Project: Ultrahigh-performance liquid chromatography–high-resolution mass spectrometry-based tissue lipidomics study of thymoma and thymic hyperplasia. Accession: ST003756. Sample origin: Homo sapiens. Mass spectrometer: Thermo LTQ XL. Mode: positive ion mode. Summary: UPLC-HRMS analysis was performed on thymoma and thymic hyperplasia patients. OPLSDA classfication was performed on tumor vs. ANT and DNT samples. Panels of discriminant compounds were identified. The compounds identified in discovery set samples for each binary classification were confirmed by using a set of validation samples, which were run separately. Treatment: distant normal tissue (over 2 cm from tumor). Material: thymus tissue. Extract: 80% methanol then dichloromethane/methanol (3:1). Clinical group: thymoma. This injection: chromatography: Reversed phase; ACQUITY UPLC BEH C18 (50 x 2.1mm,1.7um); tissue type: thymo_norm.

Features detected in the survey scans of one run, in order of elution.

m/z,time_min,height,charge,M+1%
883.608,9.09,1.6e4,-,-
384.336,9.09,1.2e4,-,-
789.564,9.09,9.5e3,-,-
798.599,9.09,9.1e3,-,-
413.279,9.09,8.7e3,-,-
787.718,9.10,1.6e4,-,-
787.736,9.10,1.0e4,-,-
786.950,9.10,7.2e3,-,-
742.540,9.10,7.0e3,-,-
768.608,9.12,8.8e3,-,-
761.559,9.12,8.4e3,-,-
609.528,9.13,6.4e3,-,-
787.421,9.13,6.2e3,3,119
540.534,9.15,2.4e4,-,-
200.146,9.15,1.6e4,-,-
709.515,9.15,1.1e4,-,-
760.645,9.15,9.7e3,-,-
768.489,9.15,8.8e3,-,-
786.867,9.15,7.1e3,-,-
798.625,9.16,1.1e4,-,-
227.164,9.16,7.3e3,-,-
603.502,9.16,6.2e3,-,-
718.512,9.18,7.5e3,-,-
787.642,9.20,3.1e4,-,-
796.637,9.20,9.0e3,-,-
660.556,9.20,8.2e3,1,47
618.254,9.20,6.5e3,-,-
429.344,9.21,1.1e4,-,-
577.485,9.21,8.8e3,-,-
810.627,9.21,7.9e3,-,-
686.571,9.21,6.7e3,-,-
768.525,9.23,1.7e4,1,48
384.330,9.23,7.2e3,-,-
251.144,9.23,7.0e3,-,-
786.670,9.24,2.5e4,-,-
200.139,9.24,1.4e4,-,-
384.361,9.24,1.1e4,-,-
223.149,9.24,9.4e3,-,-
734.541,9.24,6.9e3,-,-
852.506,9.24,6.8e3,-,-
719.599,9.24,6.4e3,-,-
797.623,9.26,3.9e4,-,-
791.580,9.26,1.5e4,-,-
735.591,9.26,9.6e3,-,-
798.539,9.26,6.4e3,-,-
120.044,9.26,6.1e3,-,-
821.622,9.27,2.4e4,-,-
764.544,9.27,9.8e3,-,-
735.628,9.29,2.7e4,1,30
786.674,9.29,2.2e4,-,-
760.626,9.29,1.1e4,-,-
786.730,9.29,1.0e4,-,-
810.668,9.29,7.8e3,-,-
708.511,9.30,2.5e4,-,-
721.583,9.30,1.1e4,-,-
838.617,9.30,1.1e4,-,-
750.591,9.32,2.6e4,-,-
552.534,9.32,1.3e4,1,56
966.053,9.32,8.1e3,-,-
761.559,9.32,6.6e3,-,-
810.570,9.32,6.1e3,-,-
384.357,9.33,1.7e4,-,-
768.524,9.33,1.2e4,-,-
675.676,9.33,6.4e3,-,-
171.992,9.33,6.3e3,-,-
368.425,9.33,6.0e3,-,-
779.566,9.35,7.3e3,-,-
787.647,9.36,2.5e4,-,-
823.639,9.36,1.3e4,-,-
767.579,9.36,9.3e3,-,-
230.175,9.36,7.1e3,-,-
622.540,9.36,6.2e3,-,-
786.557,9.38,3.1e4,-,-
790.525,9.38,2.0e4,1,47
200.144,9.38,1.6e4,-,-
603.500,9.38,1.1e4,-,-
790.511,9.38,1.1e4,-,-
800.568,9.38,9.3e3,-,-
774.543,9.38,8.9e3,-,-
758.622,9.38,8.1e3,-,-
618.281,9.38,6.4e3,-,-
627.499,9.38,6.1e3,-,-
794.623,9.40,1.9e4,-,-
187.126,9.40,1.2e4,-,-
790.626,9.40,8.0e3,-,-
780.634,9.40,8.0e3,-,-
790.491,9.40,7.3e3,-,-
812.657,9.41,2.0e4,-,-
603.511,9.41,1.2e4,-,-
338.329,9.41,9.7e3,-,-
385.340,9.41,6.7e3,-,-
793.567,9.43,2.6e4,-,-
198.277,9.43,2.3e4,-,-
338.333,9.43,1.4e4,-,-
835.667,9.43,8.8e3,-,-
816.626,9.43,8.6e3,-,-
242.175,9.43,7.1e3,-,-
747.599,9.44,1.8e4,-,-
785.652,9.44,1.1e4,-,-
860.520,9.44,6.4e3,1,62
